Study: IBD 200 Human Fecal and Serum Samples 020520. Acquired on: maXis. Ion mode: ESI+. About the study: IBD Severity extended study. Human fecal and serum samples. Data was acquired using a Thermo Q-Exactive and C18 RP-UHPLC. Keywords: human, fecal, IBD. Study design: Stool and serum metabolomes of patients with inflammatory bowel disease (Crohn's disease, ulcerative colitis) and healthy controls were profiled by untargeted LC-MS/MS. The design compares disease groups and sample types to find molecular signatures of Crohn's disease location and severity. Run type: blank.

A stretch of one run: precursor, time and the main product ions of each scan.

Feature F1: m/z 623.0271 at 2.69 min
289.9431 4
329.9568 4
331.9547 8
333.9495 3
351.9617 5
393.9703 13
395.9678 4
413.9764 10
415.9746 13
455.9885 14
457.9818 4
475.9932 18
477.9892 36
540.0060 92
541.0073 11
558.0165 28
623.0328 100

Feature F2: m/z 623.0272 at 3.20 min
289.9417 4
331.9547 7
351.9615 6
393.9713 14
413.9759 8
415.9710 12
455.9868 16
457.9807 4
475.9938 16
477.9887 27
478.9861 4
540.0062 79
541.0079 11
558.0177 26
623.0317 100

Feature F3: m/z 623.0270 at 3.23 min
289.9439 5
331.9552 7
351.9577 4
393.9718 14
413.9771 9
415.9740 12
455.9874 14
457.9849 4
475.9924 18
477.9896 30
478.9875 4
540.0061 83
541.0096 10
558.0180 28
623.0320 100

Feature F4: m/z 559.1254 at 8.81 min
181.0842 3
357.0668 3
559.1324 100

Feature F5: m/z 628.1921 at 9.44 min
73.0480 25
80.9464 11
147.0010 7
149.0461 8
221.0854 7
223.0648 38
225.0417 21
227.0459 8
266.9997 15
281.0504 10
285.0080 21
297.0828 7
299.0657 15
300.0611 11
341.0164 12
342.0192 11
342.7699 9
343.0164 14
355.0699 100
356.0695 46
357.0736 16
359.0292 28
371.0997 7
373.0828 11
617.8862 8
625.0297 14

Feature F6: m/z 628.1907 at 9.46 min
73.0469 15
149.0450 9
223.0641 34
224.0671 15
225.0521 14
266.9989 12
281.0547 22
285.0157 45
286.0097 13
299.0622 25
300.0598 21
341.0070 13
355.0678 100
356.0717 42
357.0681 25
359.0309 20
371.1079 15
430.0875 9
625.0337 23

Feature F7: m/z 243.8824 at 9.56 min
107.0610 13
115.9635 9
117.9615 4
118.9647 4
124.0872 100
133.9758 7
148.0885 26
165.1158 6
184.8863 6
210.8845 5
228.8950 8
230.8895 5

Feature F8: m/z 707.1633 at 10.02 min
223.0639 2
267.1541 1
267.9989 1
281.0510 1
284.8173 1
285.0095 1
299.0604 2
300.0678 2
341.0248 1
355.0757 1
356.0677 3
357.0677 2
371.1020 2
373.1039 2
401.1412 1
431.0862 2
608.4292 1
664.4531 1
707.1674 100

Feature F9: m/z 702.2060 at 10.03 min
91.0626 9
146.9196 7
149.0443 12
167.0525 7
223.0658 39
225.0415 8
267.0002 8
281.0532 12
284.8167 10
285.0132 14
287.0024 8
297.0830 25
298.0880 8
299.0625 23
341.0186 7
355.0703 100
356.0735 29
357.0708 20
359.0278 41
360.0234 11
361.0264 8
371.1016 34
372.1008 12
373.0993 8
429.0880 34
430.0914 23
431.0887 8
445.1181 7

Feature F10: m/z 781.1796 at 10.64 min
123.0369 1
209.0791 1
216.7970 1
223.0582 3
224.0629 3
281.0482 1
282.8902 1
283.0475 1
286.0135 1
299.0601 2
300.0681 1
355.0716 8
356.0689 8
357.0680 4
360.0262 1
361.0260 1
371.1018 4
373.0973 3
374.0948 2
429.0905 2
430.0932 1
432.0969 3
447.1087 1
504.1071 1
615.0023 1
778.5980 1
781.1871 100

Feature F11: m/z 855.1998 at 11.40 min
80.9475 8
206.8960 5
226.9528 7
355.0727 15
356.0685 14
357.0668 17
359.0274 6
361.0197 5
371.1010 8
372.0998 6
373.1067 7
374.0957 6
429.0850 5
431.0973 6
446.1339 6
447.1209 7
855.2040 100

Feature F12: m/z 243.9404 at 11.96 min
83.0613 14
107.0617 14
115.9644 5
116.9713 5
124.0868 100
133.9766 13
143.9677 7
148.0862 26
165.1113 5

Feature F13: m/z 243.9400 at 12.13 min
107.0593 21
117.9577 4
124.0875 100
133.9742 7
135.9704 4
143.9713 6
148.0872 16
210.8847 5

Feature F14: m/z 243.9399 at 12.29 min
66.0343 5
83.0625 8
107.0597 11
115.9651 8
124.0871 100
133.9742 15
135.9721 5
143.9734 6
148.0881 26
165.1173 4

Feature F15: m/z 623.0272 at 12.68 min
90.9749 5
107.9667 4
158.9646 9
216.9192 5
226.9516 6
243.9459 5
287.9530 5
291.9446 7
351.9615 5
393.9737 10
413.9708 6
415.9717 8
455.9934 6
457.9821 7
476.0006 6
477.9899 23
519.9944 3
540.0045 71
541.0126 9
542.0040 4
558.0227 24
559.0286 4
623.0322 100

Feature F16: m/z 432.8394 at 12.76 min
82.9445 6
90.9767 38
158.9635 100
184.8894 5
226.9520 59
252.8729 5
431.2060 8
431.2750 9

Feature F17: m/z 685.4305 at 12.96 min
90.9766 10
139.0730 4
158.9654 6
211.9923 4
216.9225 23
226.9522 24
251.1260 4
288.9504 5
683.4353 5
685.4349 100

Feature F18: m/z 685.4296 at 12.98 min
184.8879 3
195.0978 3
216.9237 14
226.9513 16
288.9370 2
342.8671 2
449.1894 2
683.6339 2
685.4367 100

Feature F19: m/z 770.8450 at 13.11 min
158.9660 14
200.9506 8
226.9512 100
227.9515 4
294.9383 16
320.8644 5
362.9268 36
430.9128 21
456.8375 4

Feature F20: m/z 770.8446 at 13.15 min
90.9771 2
132.9879 3
158.9664 13
200.9535 2
216.9214 4
226.9525 100
227.9575 5
242.9288 2
243.9398 2
294.9398 11
362.9265 44
378.9075 2
430.9138 25
431.9250 2
440.8569 2
498.9042 7

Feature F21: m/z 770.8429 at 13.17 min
90.9766 5
158.9631 12
200.9523 4
226.9521 100
227.9570 2
228.9548 3
229.8792 2
242.9215 1
289.9048 2
294.9420 13
336.9366 2
362.8741 2
362.9245 29
363.9312 3
420.8836 2
430.9118 24
472.8995 2
498.8995 7
566.8822 2

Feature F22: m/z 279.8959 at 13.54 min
55.9351 9
72.9375 15
84.9599 100
102.9717 13
133.9135 9
156.8893 9
161.9184 10
167.9190 16
168.9233 16
169.9325 21
174.9013 10
180.9292 7
183.9113 25
185.9273 19
186.9357 10
190.8796 12
200.8683 16
201.9228 10
203.9417 8
208.8822 25
213.9232 28
218.8673 8
220.8838 8
226.8930 17
230.9565 8
231.8990 8
234.8939 8
236.8788 10
